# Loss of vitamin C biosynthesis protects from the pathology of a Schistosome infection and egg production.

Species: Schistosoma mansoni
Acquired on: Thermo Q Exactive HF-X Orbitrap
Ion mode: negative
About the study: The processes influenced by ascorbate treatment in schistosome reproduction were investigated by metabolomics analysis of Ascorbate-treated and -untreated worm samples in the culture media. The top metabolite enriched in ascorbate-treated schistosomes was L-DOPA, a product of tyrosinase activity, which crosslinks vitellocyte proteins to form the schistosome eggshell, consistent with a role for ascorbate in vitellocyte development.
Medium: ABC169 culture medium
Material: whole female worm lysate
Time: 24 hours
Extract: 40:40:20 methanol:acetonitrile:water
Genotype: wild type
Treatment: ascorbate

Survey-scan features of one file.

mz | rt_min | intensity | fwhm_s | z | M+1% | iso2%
180.062 | 6.60 | 1.3e5 | 11 | - | - | -
138.987 | 6.60 | 1.1e5 | 24 | - | - | -
178.978 | 6.60 | 9.9e4 | 10 | - | - | -
113.024 | 6.62 | 6.0e5 | 24 | - | - | -
202.026 | 6.62 | 3.7e5 | 17 | - | - | -
218.006 | 6.62 | 2.3e5 | 17 | - | - | -
236.992 | 6.62 | 1.7e5 | 19 | - | - | -
234.976 | 6.62 | 1.5e5 | 14 | - | - | -
143.021 | 6.62 | 1.3e5 | 24 | - | - | -
215.039 | 6.62 | 9.9e4 | 9 | - | - | -
240.970 | 6.64 | 5.0e5 | 15 | - | - | -
180.021 | 6.64 | 2.2e5 | 13 | - | - | -
170.791 | 6.64 | 1.6e5 | 27 | - | - | -
180.071 | 6.64 | 1.4e5 | 17 | - | - | -
131.071 | 6.64 | 1.3e5 | 63 | - | - | -
168.795 | 6.64 | 1.1e5 | 27 | - | - | -
298.034 | 6.64 | 9.6e4 | 8 | - | - | -
113.061 | 6.64 | 9.3e4 | 39 | - | - | -
315.931 | 6.66 | 4.6e5 | 9 | - | - | -
146.046 | 6.66 | 4.5e5 | 7 | - | - | -
158.989 | 6.66 | 2.8e5 | 50 | - | - | -
317.928 | 6.66 | 2.6e5 | 8 | - | - | -
170.875 | 6.66 | 1.7e5 | 19 | - | - | -
215.027 | 6.66 | 1.3e5 | 15 | - | - | -
319.926 | 6.66 | 1.1e5 | 7 | - | - | -
144.030 | 6.66 | 1.1e5 | 15 | - | - | -
154.015 | 6.66 | 9.4e4 | 19 | - | - | -
199.098 | 6.66 | 9.2e4 | 34 | - | - | -
238.025 | 6.68 | 6.8e5 | 10 | 1 | 12 | 41
313.934 | 6.68 | 3.7e5 | 8 | - | - | -
256.094 | 6.68 | 3.4e5 | 7 | - | - | -
163.040 | 6.68 | 3.1e5 | 11 | - | - | -
202.049 | 6.68 | 1.9e5 | 10 | - | - | -
337.044 | 6.68 | 1.3e5 | 7 | - | - | -
126.020 | 6.68 | 1.1e5 | 13 | - | - | -
338.056 | 6.68 | 1.0e5 | 9 | - | - | -
218.022 | 6.68 | 1.0e5 | 10 | - | - | -
276.055 | 6.68 | 1.0e5 | 10 | - | - | -
127.040 | 6.68 | 9.8e4 | 16 | - | - | -
383.123 | 6.68 | 9.8e4 | 6 | - | - | -
404.114 | 6.68 | 9.4e4 | 15 | - | - | -
194.046 | 6.68 | 9.4e4 | 26 | - | - | -
157.037 | 6.70 | 2.3e6 | 9 | 1 | 5 | -
262.070 | 6.70 | 4.7e5 | 13 | 1 | 19 | -
253.999 | 6.70 | 2.6e5 | 14 | - | - | -
278.044 | 6.70 | 1.8e5 | 10 | - | - | -
193.013 | 6.70 | 1.6e5 | 8 | - | - | -
255.997 | 6.70 | 1.5e5 | 9 | - | - | -
311.958 | 6.70 | 1.4e5 | 13 | - | - | -
126.031 | 6.70 | 1.0e5 | 34 | - | - | -
100.004 | 6.70 | 9.5e4 | 22 | - | - | -
195.061 | 6.72 | 1.5e6 | 3 | - | - | -
180.111 | 6.72 | 2.5e5 | 15 | - | - | -
165.067 | 6.72 | 1.1e5 | 17 | - | - | -
115.040 | 6.74 | 5.9e5 | 63 | - | - | -
156.994 | 6.74 | 2.0e5 | 10 | - | - | -
174.017 | 6.74 | 1.9e5 | 7 | - | - | -
137.036 | 6.74 | 1.7e5 | 8 | - | - | -
225.099 | 6.74 | 1.4e5 | 8 | - | - | -
242.115 | 6.74 | 1.1e5 | 8 | - | - | -
171.834 | 6.76 | 5.4e5 | 7 | - | - | -
172.832 | 6.76 | 4.4e5 | 9 | - | - | -
194.057 | 6.76 | 1.3e5 | 6 | - | - | -
198.954 | 6.76 | 9.9e4 | 25 | - | - | -
286.912 | 6.76 | 9.7e4 | 15 | - | - | -
215.067 | 6.77 | 1.3e6 | 7 | 1 | 9 | -
114.058 | 6.77 | 2.8e5 | 22 | - | - | -
185.057 | 6.77 | 2.0e5 | 8 | - | - | -
141.020 | 6.77 | 9.6e4 | 14 | - | - | -
159.103 | 6.77 | 9.6e4 | 23 | - | - | -
119.947 | 6.79 | 1.7e5 | 13 | - | - | -
197.808 | 6.81 | 1.4e6 | 5 | - | - | -
162.839 | 6.81 | 1.4e6 | 17 | - | - | -
195.811 | 6.81 | 9.4e5 | 17 | - | - | -
199.805 | 6.81 | 5.6e5 | 17 | - | - | -
257.819 | 6.81 | 4.7e5 | 19 | - | - | -
136.863 | 6.81 | 3.0e5 | 9 | - | - | -
402.117 | 6.81 | 2.5e5 | 15 | - | - | -
254.016 | 6.81 | 1.4e5 | 14 | - | - | -
152.884 | 6.81 | 1.0e5 | 30 | - | - | -
136.892 | 6.81 | 1.0e5 | 26 | - | - | -
145.062 | 6.83 | 3.2e5 | 7 | - | - | -
132.954 | 6.83 | 2.3e5 | 15 | - | - | -
136.048 | 6.83 | 1.6e5 | 24 | - | - | -
208.935 | 6.85 | 1.3e6 | 16 | - | - | -
210.932 | 6.85 | 5.2e5 | 19 | - | - | -
330.919 | 6.85 | 1.8e5 | 14 | - | - | -
255.225 | 6.85 | 1.2e5 | 21 | - | - | -
255.310 | 6.85 | 1.1e5 | 7 | - | - | -
282.778 | 6.85 | 1.1e5 | 18 | - | - | -
171.834 | 6.87 | 5.7e5 | 10 | - | - | -
285.046 | 6.87 | 2.8e5 | 13 | - | - | -
175.828 | 6.87 | 2.3e5 | 5 | - | - | -
260.036 | 6.87 | 2.0e5 | 17 | - | - | -
209.934 | 6.87 | 1.4e5 | 22 | - | - | -
191.067 | 6.87 | 1.3e5 | 19 | - | - | -
170.829 | 6.87 | 1.3e5 | 15 | - | - | -
121.039 | 6.87 | 1.2e5 | 24 | - | - | -
216.989 | 6.87 | 9.8e4 | 10 | - | - | -
132.868 | 6.89 | 1.2e6 | 21 | - | - | -
123.902 | 6.89 | 9.8e5 | 106 | - | - | -
218.052 | 6.89 | 6.0e5 | 13 | 1 | 20 | 27
130.957 | 6.89 | 5.8e5 | 18 | - | - | -
169.834 | 6.89 | 4.1e5 | 18 | - | - | -
216.099 | 6.89 | 4.1e5 | 8 | - | - | -
246.110 | 6.89 | 2.3e5 | 10 | - | - | -
376.119 | 6.89 | 2.2e5 | 7 | - | - | -
217.108 | 6.89 | 1.0e5 | 10 | - | - | -
370.140 | 6.89 | 9.3e4 | 5 | - | - | -
135.971 | 6.91 | 2.6e6 | 26 | - | - | -
134.865 | 6.91 | 6.7e5 | 17 | - | - | -
371.137 | 6.91 | 3.7e5 | 7 | - | - | -
134.866 | 6.91 | 3.4e5 | 19 | - | - | -
136.863 | 6.91 | 2.6e5 | 16 | - | - | -
244.167 | 6.91 | 2.5e5 | 13 | - | - | -
87.027 | 6.91 | 1.5e5 | 19 | - | - | -
137.967 | 6.91 | 1.1e5 | 38 | - | - | -
332.916 | 6.91 | 9.7e4 | 17 | - | - | -
201.802 | 6.91 | 9.4e4 | 17 | - | - | -
245.043 | 6.93 | 1.7e6 | 18 | 1 | 8 | 33
205.083 | 6.93 | 7.2e5 | 7 | - | - | -
167.837 | 6.93 | 6.5e5 | 10 | - | - | -
228.099 | 6.93 | 1.3e5 | 11 | - | - | -
175.072 | 6.95 | 8.0e5 | 8 | - | - | -
173.093 | 6.95 | 2.2e5 | 10 | - | - | -
138.020 | 6.95 | 1.4e5 | 26 | - | - | -
162.056 | 6.95 | 1.0e5 | 33 | - | - | -
209.067 | 6.95 | 9.5e4 | 14 | - | - | -
173.829 | 6.95 | 9.5e4 | 13 | - | - | -
131.046 | 6.97 | 1.4e5 | 7 | - | - | -
369.121 | 6.98 | 1.0e6 | 9 | 1 | 13 | -
222.135 | 6.98 | 6.3e5 | 23 | 1 | 17 | -
255.822 | 6.98 | 4.8e5 | 21 | - | - | -
368.124 | 6.98 | 3.0e5 | 9 | - | - | -
341.147 | 6.98 | 1.8e5 | 5 | - | - | -
279.099 | 6.98 | 1.6e5 | 11 | - | - | -
284.775 | 6.98 | 1.6e5 | 21 | - | - | -
259.816 | 6.98 | 1.6e5 | 15 | - | - | -
155.037 | 6.98 | 1.3e5 | 56 | - | - | -
113.024 | 7.00 | 1.9e6 | 6 | - | - | -
397.116 | 7.00 | 2.7e5 | 11 | - | - | -
286.772 | 7.00 | 1.3e5 | 22 | - | - | -
115.053 | 7.00 | 1.1e5 | 27 | - | - | -
226.816 | 7.00 | 1.0e5 | 18 | - | - | -
266.804 | 7.00 | 9.8e4 | 14 | - | - | -
165.021 | 7.00 | 9.4e4 | 8 | - | - | -
172.832 | 7.02 | 5.8e5 | 11 | - | - | -
321.004 | 7.02 | 1.7e5 | 24 | - | - | -
241.094 | 7.02 | 1.6e5 | 11 | - | - | -
218.040 | 7.02 | 1.0e5 | 8 | - | - | -
164.039 | 7.04 | 8.5e5 | 8 | - | - | -
166.054 | 7.04 | 5.8e5 | 27 | - | - | -
156.001 | 7.04 | 4.7e5 | 49 | - | - | -
258.921 | 7.04 | 1.9e5 | 21 | - | - | -
383.114 | 7.04 | 1.3e5 | 11 | - | - | -
427.126 | 7.04 | 1.1e5 | 15 | - | - | -
271.228 | 7.04 | 1.1e5 | 44 | - | - | -
300.491 | 7.04 | 1.0e5 | 17 | - | - | -
136.040 | 7.06 | 2.5e6 | 54 | - | - | -
101.024 | 7.06 | 1.5e6 | 16 | - | - | -
283.030 | 7.06 | 6.7e5 | 26 | - | - | -
275.054 | 7.06 | 3.6e5 | 22 | - | - | -
282.034 | 7.06 | 2.4e5 | 19 | - | - | -
302.136 | 7.06 | 1.4e5 | 9 | - | - | -
150.887 | 7.06 | 1.1e5 | 8 | - | - | -
229.001 | 7.06 | 9.5e4 | 25 | - | - | -
96.922 | 7.08 | 2.3e5 | 29 | - | - | -
112.016 | 7.08 | 1.8e5 | 8 | - | - | -
277.051 | 7.08 | 1.6e5 | 23 | - | - | -
227.104 | 7.08 | 1.5e5 | 19 | - | - | -
300.749 | 7.08 | 1.3e5 | 22 | - | - | -
367.236 | 7.08 | 1.1e5 | 13 | - | - | -
327.181 | 7.08 | 1.1e5 | 33 | - | - | -
105.019 | 7.10 | 2.8e6 | 7 | - | - | -
319.007 | 7.10 | 4.8e5 | 25 | - | - | -
221.025 | 7.10 | 1.2e5 | 28 | - | - | -
95.980 | 7.10 | 1.2e5 | 9 | - | - | -
217.037 | 7.12 | 1.1e6 | 32 | - | - | -
214.975 | 7.12 | 9.0e5 | 20 | - | - | -
171.066 | 7.12 | 8.8e5 | 11 | - | - | -
293.069 | 7.12 | 6.5e5 | 8 | - | - | -
137.987 | 7.12 | 6.2e5 | 17 | - | - | -
215.039 | 7.12 | 5.4e5 | 26 | - | - | -
217.024 | 7.12 | 4.1e5 | 31 | - | - | -
127.076 | 7.12 | 2.6e5 | 11 | - | - | -
217.091 | 7.12 | 2.2e5 | 14 | - | - | -
318.010 | 7.12 | 1.7e5 | 14 | - | - | -
119.011 | 7.12 | 1.6e5 | 94 | - | - | -
154.967 | 7.12 | 1.2e5 | 15 | - | - | -
279.233 | 7.12 | 1.1e5 | 28 | - | - | -
202.083 | 7.14 | 2.4e5 | 17 | - | - | -
78.959 | 7.14 | 1.7e5 | 10 | - | - | -
211.084 | 7.14 | 1.5e5 | 11 | - | - | -
102.028 | 7.14 | 1.4e5 | 7 | - | - | -
156.030 | 7.14 | 1.2e5 | 8 | - | - | -
112.896 | 7.14 | 1.0e5 | 15 | - | - | -
235.021 | 7.14 | 9.9e4 | 11 | - | - | -
99.045 | 7.14 | 9.6e4 | 18 | - | - | -
215.038 | 7.15 | 4.6e5 | 9 | - | - | -
215.014 | 7.15 | 1.7e5 | 22 | - | - | -
784.150 | 7.15 | 1.6e5 | 13 | - | - | -
215.054 | 7.15 | 1.5e5 | 20 | - | - | -
177.040 | 7.15 | 1.3e5 | 35 | - | - | -
215.057 | 7.15 | 1.2e5 | 17 | - | - | -
205.053 | 7.15 | 1.2e5 | 15 | - | - | -
179.060 | 7.15 | 1.2e5 | 8 | - | - | -
463.093 | 7.15 | 1.0e5 | 15 | - | - | -
259.130 | 7.17 | 1.4e6 | 10 | 1 | 13 | -
332.147 | 7.17 | 2.8e5 | 9 | - | - | -
284.125 | 7.17 | 2.6e5 | 8 | - | - | -
213.186 | 7.17 | 1.2e5 | 28 | - | - | -
173.118 | 7.17 | 1.0e5 | 10 | - | - | -
165.015 | 7.19 | 1.8e5 | 8 | - | - | -
216.972 | 7.19 | 1.4e5 | 15 | - | - | -
172.958 | 7.21 | 9.1e5 | 40 | - | - | -
131.046 | 7.21 | 2.1e5 | 12 | - | - | -
232.094 | 7.23 | 5.2e5 | 10 | - | - | -
147.030 | 7.23 | 2.4e5 | 22 | - | - | -
130.051 | 7.25 | 2.4e6 | 15 | 1 | 7 | -
270.102 | 7.25 | 6.2e5 | 44 | - | - | -
139.007 | 7.25 | 1.9e5 | 6 | - | - | -
154.966 | 7.25 | 1.4e5 | 32 | - | - | -
232.979 | 7.25 | 1.3e5 | 13 | - | - | -
218.078 | 7.25 | 1.2e5 | 16 | - | - | -
483.919 | 7.25 | 1.0e5 | 14 | - | - | -
237.091 | 7.27 | 2.1e6 | 7 | - | - | -
96.960 | 7.27 | 9.7e5 | 3 | - | - | -
166.054 | 7.27 | 6.7e5 | 27 | - | - | -
79.957 | 7.27 | 5.0e5 | 5 | - | - | -
275.044 | 7.27 | 3.7e5 | 10 | - | - | -
156.998 | 7.27 | 3.6e5 | 41 | - | - | -
196.065 | 7.27 | 2.0e5 | 51 | - | - | -
154.026 | 7.27 | 1.8e5 | 10 | - | - | -
157.006 | 7.27 | 1.6e5 | 41 | - | - | -
260.036 | 7.27 | 1.4e5 | 6 | - | - | -
140.986 | 7.27 | 1.3e5 | 8 | - | - | -
173.957 | 7.27 | 1.3e5 | 34 | - | - | -
145.087 | 7.27 | 1.0e5 | 9 | - | - | -
323.079 | 7.29 | 9.4e5 | 17 | - | - | -
111.020 | 7.29 | 5.8e5 | 12 | - | - | -
215.093 | 7.29 | 5.3e5 | 6 | - | - | -
170.997 | 7.29 | 4.2e5 | 10 | - | - | -
187.098 | 7.29 | 4.0e5 | 8 | - | - | -
184.028 | 7.29 | 3.5e5 | 20 | - | - | -
122.025 | 7.29 | 3.3e5 | 5 | - | - | -
216.970 | 7.29 | 3.1e5 | 23 | - | - | -
322.083 | 7.29 | 2.8e5 | 10 | - | - | -
290.088 | 7.29 | 2.2e5 | 11 | - | - | -
361.007 | 7.29 | 1.9e5 | 28 | - | - | -
242.011 | 7.29 | 1.8e5 | 11 | - | - | -
242.151 | 7.29 | 1.4e5 | 8 | - | - | -
95.980 | 7.29 | 1.2e5 | 5 | - | - | -
309.171 | 7.29 | 1.2e5 | 9 | - | - | -
119.060 | 7.29 | 1.2e5 | 8 | - | - | -
140.035 | 7.29 | 9.4e4 | 16 | - | - | -
215.028 | 7.31 | 6.6e5 | 16 | - | - | -
112.986 | 7.31 | 4.9e5 | 97 | - | - | -
215.042 | 7.31 | 2.5e5 | 24 | - | - | -
306.100 | 7.31 | 2.4e5 | 16 | - | - | -
259.105 | 7.31 | 1.5e5 | 6 | - | - | -
94.030 | 7.31 | 1.4e5 | 5 | - | - | -
248.054 | 7.31 | 1.3e5 | 19 | - | - | -
74.025 | 7.33 | 5.8e5 | 10 | - | - | -
242.052 | 7.33 | 5.6e5 | 12 | - | - | -
168.043 | 7.33 | 5.3e5 | 8 | - | - | -
242.009 | 7.33 | 2.6e5 | 10 | - | - | -
293.010 | 7.33 | 2.4e5 | 20 | - | - | -
96.976 | 7.33 | 2.2e5 | 34 | - | - | -
132.946 | 7.33 | 2.2e5 | 37 | - | - | -
173.831 | 7.33 | 1.2e5 | 16 | - | - | -
207.051 | 7.33 | 1.2e5 | 19 | - | - | -
513.231 | 7.33 | 1.1e5 | 5 | - | - | -
298.114 | 7.34 | 9.1e5 | 9 | - | - | -
72.993 | 7.34 | 4.7e5 | 15 | - | - | -
547.168 | 7.34 | 2.8e5 | 10 | - | - | -
197.022 | 7.34 | 2.5e5 | 10 | - | - | -
181.060 | 7.34 | 1.8e5 | 25 | - | - | -
398.120 | 7.34 | 1.7e5 | 9 | - | - | -
308.099 | 7.34 | 1.6e5 | 9 | - | - | -
325.185 | 7.34 | 1.5e5 | 12 | - | - | -
218.040 | 7.34 | 1.4e5 | 5 | - | - | -
119.032 | 7.34 | 1.2e5 | 58 | - | - | -
257.043 | 7.34 | 9.3e4 | 10 | - | - | -
345.143 | 7.36 | 2.4e6 | 9 | 1 | 11 | -
101.024 | 7.36 | 1.9e6 | 19 | - | - | -
191.067 | 7.36 | 1.5e6 | 7 | - | - | -
375.154 | 7.36 | 8.2e5 | 7 | - | - | -
171.006 | 7.36 | 7.7e5 | 9 | - | - | -
165.021 | 7.36 | 6.9e5 | 11 | - | - | -
131.035 | 7.36 | 5.8e5 | 30 | - | - | -
78.959 | 7.36 | 5.0e5 | 17 | - | - | -
152.996 | 7.36 | 4.9e5 | 8 | - | - | -
225.427 | 7.36 | 3.7e5 | 45 | - | - | -
318.096 | 7.36 | 3.7e5 | 10 | - | - | -
72.009 | 7.36 | 3.3e5 | 9 | - | - | -
573.115 | 7.36 | 3.3e5 | 11 | - | - | -
287.052 | 7.36 | 3.0e5 | 7 | - | - | -
256.096 | 7.36 | 2.2e5 | 15 | - | - | -
243.077 | 7.36 | 1.9e5 | 11 | - | - | -
374.075 | 7.36 | 1.6e5 | 16 | - | - | -
353.090 | 7.36 | 1.5e5 | 10 | - | - | -
179.101 | 7.36 | 1.3e5 | 17 | - | - | -
121.039 | 7.36 | 1.2e5 | 15 | - | - | -
328.117 | 7.36 | 1.0e5 | 8 | - | - | -
167.021 | 7.38 | 1.6e6 | 9 | - | - | -
143.035 | 7.38 | 1.5e6 | 27 | - | - | -
85.029 | 7.38 | 6.8e5 | 12 | - | - | -
165.040 | 7.38 | 6.3e5 | 9 | - | - | -
161.057 | 7.38 | 4.6e5 | 8 | - | - | -
225.426 | 7.38 | 4.5e5 | 7 | - | - | -
549.174 | 7.38 | 4.0e5 | 10 | - | - | -
95.014 | 7.38 | 3.9e5 | 9 | - | - | -
170.057 | 7.38 | 3.5e5 | 11 | - | - | -
221.067 | 7.38 | 3.3e5 | 27 | - | - | -
350.031 | 7.38 | 2.4e5 | 22 | - | - | -
95.025 | 7.38 | 2.3e5 | 39 | - | - | -
173.082 | 7.38 | 2.3e5 | 19 | - | - | -
607.133 | 7.38 | 2.2e5 | 6 | - | - | -
300.492 | 7.38 | 1.9e5 | 40 | - | - | -
255.239 | 7.38 | 1.6e5 | 9 | - | - | -
71.014 | 7.40 | 2.3e6 | 12 | - | - | -
161.046 | 7.40 | 1.8e6 | 30 | 1 | 8 | -
170.043 | 7.40 | 1.6e6 | 11 | - | - | -
245.043 | 7.40 | 8.2e5 | 8 | - | - | -
116.972 | 7.40 | 7.3e5 | 20 | - | - | -
144.992 | 7.40 | 5.4e5 | 9 | - | - | -
116.035 | 7.40 | 5.1e5 | 51 | - | - | -
186.017 | 7.40 | 5.0e5 | 11 | - | - | -
149.045 | 7.40 | 4.0e5 | 14 | - | - | -
200.054 | 7.40 | 3.8e5 | 10 | - | - | -
118.969 | 7.40 | 2.7e5 | 51 | - | - | -
199.070 | 7.40 | 2.6e5 | 8 | - | - | -
145.999 | 7.40 | 2.6e5 | 15 | - | - | -
112.016 | 7.40 | 2.5e5 | 12 | - | - | -
176.010 | 7.40 | 2.4e5 | 8 | - | - | -
118.028 | 7.40 | 1.9e5 | 9 | - | - | -
158.989 | 7.40 | 1.8e5 | 14 | - | - | -
205.052 | 7.40 | 1.6e5 | 10 | - | - | -
94.982 | 7.40 | 1.5e5 | 18 | - | - | -
77.873 | 7.40 | 1.5e5 | 56 | - | - | -
77.816 | 7.40 | 1.1e5 | 36 | - | - | -
139.043 | 7.42 | 2.0e6 | 8 | - | - | -
327.093 | 7.42 | 5.3e5 | 9 | - | - | -
89.037 | 7.42 | 5.3e5 | 15 | - | - | -
171.103 | 7.42 | 5.3e5 | 160 | - | - | -
215.039 | 7.42 | 5.2e5 | 15 | - | - | -
125.024 | 7.42 | 2.6e5 | 18 | - | - | -
236.078 | 7.42 | 2.6e5 | 16 | - | - | -
83.014 | 7.42 | 1.9e5 | 18 | - | - | -
215.015 | 7.42 | 1.4e5 | 8 | - | - | -
77.828 | 7.42 | 1.4e5 | 32 | - | - | -
228.064 | 7.44 | 5.6e5 | 11 | - | - | -
114.028 | 7.44 | 2.2e5 | 22 | - | - | -
216.971 | 7.44 | 2.1e5 | 7 | - | - | -
326.096 | 7.44 | 1.8e5 | 11 | - | - | -
164.035 | 7.44 | 1.4e5 | 25 | - | - | -
77.885 | 7.44 | 1.3e5 | 52 | - | - | -
121.032 | 7.46 | 7.0e5 | 6 | - | - | -
753.235 | 7.46 | 2.5e5 | 14 | - | - | -
140.072 | 7.46 | 2.3e5 | 27 | - | - | -
117.056 | 7.46 | 1.5e5 | 8 | - | - | -
165.059 | 7.48 | 1.1e6 | 10 | - | - | -
136.863 | 7.48 | 2.7e5 | 6 | - | - | -
382.136 | 7.48 | 2.1e5 | 10 | - | - | -
156.067 | 7.48 | 1.9e5 | 24 | - | - | -
140.986 | 7.48 | 1.6e5 | 17 | - | - | -
101.026 | 7.48 | 1.5e5 | 7 | - | - | -
94.030 | 7.48 | 1.3e5 | 22 | - | - | -
137.036 | 7.48 | 1.3e5 | 34 | - | - | -
95.980 | 7.48 | 1.1e5 | 9 | - | - | -
96.960 | 7.50 | 1.1e6 | 9 | - | - | -
122.025 | 7.50 | 3.6e5 | 10 | - | - | -
79.957 | 7.50 | 3.1e5 | 16 | - | - | -
154.966 | 7.50 | 1.9e5 | 28 | - | - | -
123.020 | 7.50 | 1.3e5 | 5 | - | - | -
165.015 | 7.51 | 8.7e5 | 7 | - | - | -
325.125 | 7.51 | 5.1e5 | 12 | - | - | -
195.811 | 7.51 | 3.1e5 | 8 | - | - | -
165.023 | 7.53 | 6.6e5 | 15 | - | - | -
77.040 | 7.53 | 3.3e5 | 11 | - | - | -
218.078 | 7.53 | 3.1e5 | 12 | - | - | -
199.805 | 7.53 | 2.3e5 | 12 | - | - | -
399.144 | 7.53 | 1.3e5 | 9 | - | - | -
231.099 | 7.55 | 1.1e6 | 12 | - | - | -
165.040 | 7.55 | 3.7e5 | 6 | - | - | -
155.037 | 7.55 | 1.2e5 | 32 | - | - | -
387.152 | 7.55 | 1.1e5 | 6 | - | - | -
228.051 | 7.55 | 9.9e4 | 8 | - | - | -
313.113 | 7.57 | 4.0e5 | 12 | - | - | -
86.025 | 7.57 | 2.6e5 | 23 | - | - | -
256.130 | 7.57 | 2.2e5 | 17 | - | - | -
144.067 | 7.57 | 2.1e5 | 19 | - | - | -
350.049 | 7.57 | 1.8e5 | 8 | - | - | -
216.051 | 7.57 | 1.6e5 | 10 | - | - | -
287.054 | 7.57 | 1.5e5 | 6 | - | - | -
122.033 | 7.59 | 2.6e6 | 20 | - | - | -
92.928 | 7.59 | 2.5e6 | 16 | - | - | -
215.006 | 7.59 | 2.4e6 | 11 | - | - | -
130.957 | 7.59 | 1.9e6 | 8 | - | - | -
134.865 | 7.59 | 1.8e6 | 12 | - | - | -
